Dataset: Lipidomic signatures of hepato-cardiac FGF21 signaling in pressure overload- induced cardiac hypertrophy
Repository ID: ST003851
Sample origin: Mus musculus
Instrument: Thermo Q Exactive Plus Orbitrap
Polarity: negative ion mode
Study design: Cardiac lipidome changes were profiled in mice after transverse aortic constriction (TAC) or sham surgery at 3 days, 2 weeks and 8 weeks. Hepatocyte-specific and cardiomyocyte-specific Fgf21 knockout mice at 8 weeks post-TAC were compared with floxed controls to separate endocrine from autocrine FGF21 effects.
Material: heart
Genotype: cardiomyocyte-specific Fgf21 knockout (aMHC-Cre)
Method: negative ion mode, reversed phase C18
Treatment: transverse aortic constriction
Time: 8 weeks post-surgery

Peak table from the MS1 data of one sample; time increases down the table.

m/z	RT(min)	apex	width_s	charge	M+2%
864.577	5.16	9.2e4	8	1	-
985.475	5.16	8.2e4	4	1	-
776.523	5.16	6.7e4	4	-	-
477.018	5.16	6.6e4	30	-	-
597.055	5.16	6.2e4	12	-	-
336.856	5.18	2.1e5	13	-	-
198.863	5.18	8.9e4	15	-	-
950.523	5.18	7.2e4	5	-	-
808.514	5.18	6.7e4	8	-	-
369.036	5.18	6.7e4	12	-	-
226.994	5.19	8.3e4	54	-	-
335.857	5.19	7.9e4	11	-	-
243.824	5.20	3.0e5	11	-	-
924.577	5.20	1.6e5	7	1	-
832.550	5.20	1.6e5	6	1	-
178.857	5.20	1.6e5	12	-	-
248.826	5.20	1.4e5	13	-	-
333.857	5.20	1.3e5	13	-	-
204.878	5.20	7.2e4	9	-	-
246.824	5.22	3.8e5	14	-	-
244.823	5.22	2.6e5	12	-	-
240.825	5.22	2.3e5	15	-	-
926.593	5.22	9.8e4	4	-	-
161.912	5.22	7.8e4	14	-	-
803.555	5.22	7.2e4	23	-	-
210.848	5.23	2.0e5	8	-	-
245.824	5.23	1.5e5	16	-	-
150.888	5.23	1.1e5	15	-	-
207.878	5.23	1.1e5	10	-	-
214.846	5.23	1.1e5	10	-	-
445.032	5.23	8.0e4	10	-	-
577.031	5.23	7.0e4	24	-	-
212.845	5.23	6.9e4	6	-	-
413.026	5.23	6.5e4	20	-	-
297.146	5.23	6.2e4	49	-	-
178.858	5.25	3.6e5	5	-	-
212.849	5.25	2.5e5	9	-	-
920.439	5.25	2.2e5	6	1	-
179.859	5.25	2.2e5	9	-	-
746.614	5.25	2.2e5	8	-	-
211.849	5.25	1.1e5	8	-	-
561.037	5.25	8.2e4	34	-	-
211.846	5.25	6.9e4	7	-	-
201.879	5.25	6.8e4	12	-	-
447.010	5.25	6.7e4	6	-	-
854.495	5.26	1.7e5	8	1	-
182.855	5.26	1.7e5	7	-	-
840.532	5.26	1.2e5	9	1	-
527.035	5.26	8.0e4	7	-	-
731.622	5.26	7.9e4	10	-	-
315.008	5.26	7.5e4	25	-	-
334.997	5.26	6.5e4	8	-	-
699.029	5.26	6.0e4	9	-	-
177.859	5.28	3.1e5	8	-	-
884.440	5.28	2.4e5	5	1	-
209.849	5.28	2.0e5	7	-	-
176.858	5.28	1.7e5	6	-	-
206.850	5.28	1.7e5	8	-	-
764.524	5.28	1.5e5	9	1	-
180.855	5.28	1.4e5	8	-	-
188.997	5.28	1.0e5	22	-	-
179.856	5.28	9.8e4	8	-	-
609.038	5.28	8.9e4	18	-	-
230.988	5.28	8.3e4	18	-	-
519.027	5.28	7.9e4	42	-	-
557.025	5.28	7.5e4	9	-	-
399.028	5.28	7.2e4	10	-	-
535.022	5.28	7.0e4	9	-	-
267.010	5.28	6.4e4	5	-	-
309.174	5.28	6.1e4	46	-	-
883.535	5.29	3.1e5	8	-	-
174.860	5.29	3.0e5	9	-	-
902.428	5.29	2.5e5	6	1	-
182.860	5.29	2.4e5	8	-	-
934.440	5.29	2.2e5	10	-	-
790.502	5.29	1.3e5	8	-	-
808.551	5.29	1.2e5	16	1	-
245.004	5.29	9.2e4	7	-	-
315.027	5.29	8.3e4	9	-	-
571.041	5.29	8.0e4	12	-	-
231.005	5.29	7.5e4	24	-	-
208.848	5.29	7.1e4	8	-	-
757.050	5.29	6.3e4	11	-	-
483.009	5.29	6.2e4	6	-	-
709.647	5.31	1.6e5	6	-	-
999.491	5.31	1.3e5	9	-	-
964.538	5.31	1.3e5	10	1	-
867.551	5.31	1.1e5	7	1	-
214.851	5.31	1.1e5	5	-	-
212.997	5.31	9.5e4	5	-	-
946.454	5.31	9.5e4	5	-	-
367.004	5.31	8.7e4	18	-	-
701.584	5.31	8.4e4	11	-	-
437.023	5.31	8.2e4	64	-	-
513.019	5.31	7.5e4	27	-	-
569.024	5.31	7.4e4	46	-	-
593.043	5.31	7.2e4	24	-	-
257.005	5.31	6.9e4	92	-	-
621.038	5.31	6.6e4	50	-	-
491.054	5.31	6.3e4	6	-	-
655.060	5.31	6.2e4	15	-	-
795.518	5.32	2.5e5	8	1	-
744.498	5.32	2.0e5	6	-	-
937.441	5.32	1.2e5	9	-	-
381.020	5.32	9.0e4	10	-	-
399.010	5.32	8.6e4	15	-	-
279.164	5.32	8.5e4	36	-	-
321.018	5.32	8.3e4	47	-	-
349.013	5.32	8.1e4	61	-	-
563.016	5.32	7.4e4	40	-	-
884.538	5.33	2.0e5	7	1	-
763.604	5.33	1.4e5	7	-	-
259.001	5.33	1.1e5	8	-	-
545.025	5.33	8.4e4	11	-	-
447.028	5.33	7.7e4	37	-	-
264.991	5.33	6.5e4	41	-	-
559.041	5.33	6.5e4	15	-	-
591.047	5.33	6.0e4	13	-	-
595.040	5.35	6.6e4	16	-	-
918.549	5.35	6.5e4	5	-	-
583.040	5.35	6.3e4	28	-	-
212.997	5.36	7.8e4	8	-	-
686.477	5.38	1.1e5	6	1	-
159.055	5.38	6.7e4	72	-	-
158.081	5.39	4.4e5	6	-	-
834.567	5.39	2.0e5	13	1	-
859.535	5.39	1.7e5	7	-	-
221.129	5.39	1.4e5	30	-	-
611.034	5.39	6.1e4	28	-	-
849.549	5.41	7.9e4	6	-	-
199.850	5.42	2.7e5	5	-	-
778.570	5.42	1.7e5	6	1	-
242.823	5.42	1.3e5	5	-	-
338.858	5.42	6.6e4	8	-	-
183.916	5.42	6.0e4	4	-	-
242.906	5.43	4.1e5	6	-	-
243.899	5.43	3.9e5	4	-	-
246.824	5.43	3.1e5	6	-	-
243.824	5.43	2.1e5	6	-	-
201.858	5.43	2.1e5	6	-	-
244.823	5.43	2.0e5	7	-	-
336.856	5.43	1.7e5	6	-	-
258.901	5.43	1.4e5	5	-	-
245.895	5.43	1.4e5	5	-	-
243.906	5.43	1.2e5	6	-	-
198.863	5.43	1.2e5	4	-	-
325.181	5.43	1.1e5	38	-	-
216.853	5.43	1.0e5	7	-	-
230.988	5.43	7.2e4	7	-	-
224.995	5.43	7.1e4	95	-	-
848.427	5.43	6.7e4	6	1	-
892.547	5.43	6.4e4	4	-	-
161.912	5.43	6.3e4	3	-	-
255.006	5.43	6.1e4	11	-	-
845.428	5.45	2.9e5	6	1	19
844.596	5.45	2.7e5	32	-	-
335.856	5.45	6.7e4	9	-	-
356.999	5.45	6.7e4	9	-	-
813.491	5.45	6.1e4	4	-	-
776.524	5.46	1.6e5	6	1	-
192.988	5.46	9.9e4	81	-	-
890.593	5.46	7.8e4	4	-	-
747.611	5.46	7.2e4	36	-	-
866.593	5.46	7.1e4	5	-	-
339.008	5.47	8.6e4	28	-	-
236.995	5.47	7.4e4	88	-	-
790.540	5.49	3.2e5	8	1	-
762.529	5.49	7.4e4	10	-	-
529.031	5.49	6.8e4	27	-	-
974.492	5.50	1.6e5	10	-	-
941.541	5.50	1.5e5	7	1	-
816.534	5.50	1.2e5	10	1	-
742.633	5.50	7.9e4	12	1	-
429.037	5.50	7.1e4	16	-	-
367.020	5.50	6.6e4	8	-	-
219.004	5.50	6.3e4	22	-	-
766.541	5.51	3.1e5	7	1	-
975.491	5.51	2.8e5	8	1	22
843.552	5.51	2.0e5	11	1	31
341.004	5.51	1.1e5	50	-	-
365.025	5.51	9.3e4	32	-	-
337.030	5.51	8.2e4	14	-	-
212.997	5.51	7.2e4	3	-	-
543.046	5.51	6.9e4	57	-	-
158.081	5.53	4.3e5	23	1	-
355.020	5.53	1.3e5	30	-	-
836.524	5.53	8.7e4	7	-	-
161.888	5.53	8.4e4	29	-	-
895.552	5.53	6.2e4	7	-	-
563.033	5.53	6.0e4	18	-	-
940.538	5.54	1.9e5	8	-	-
866.534	5.54	1.2e5	6	1	-
579.028	5.54	7.8e4	37	-	-
156.065	5.54	7.2e4	88	-	-
218.129	5.54	6.8e4	51	-	-
762.600	5.55	2.6e5	32	-	-
162.887	5.55	1.1e5	20	-	-
170.986	5.56	1.3e5	46	-	-
245.004	5.56	8.9e4	12	-	-
894.549	5.56	8.8e4	10	-	-
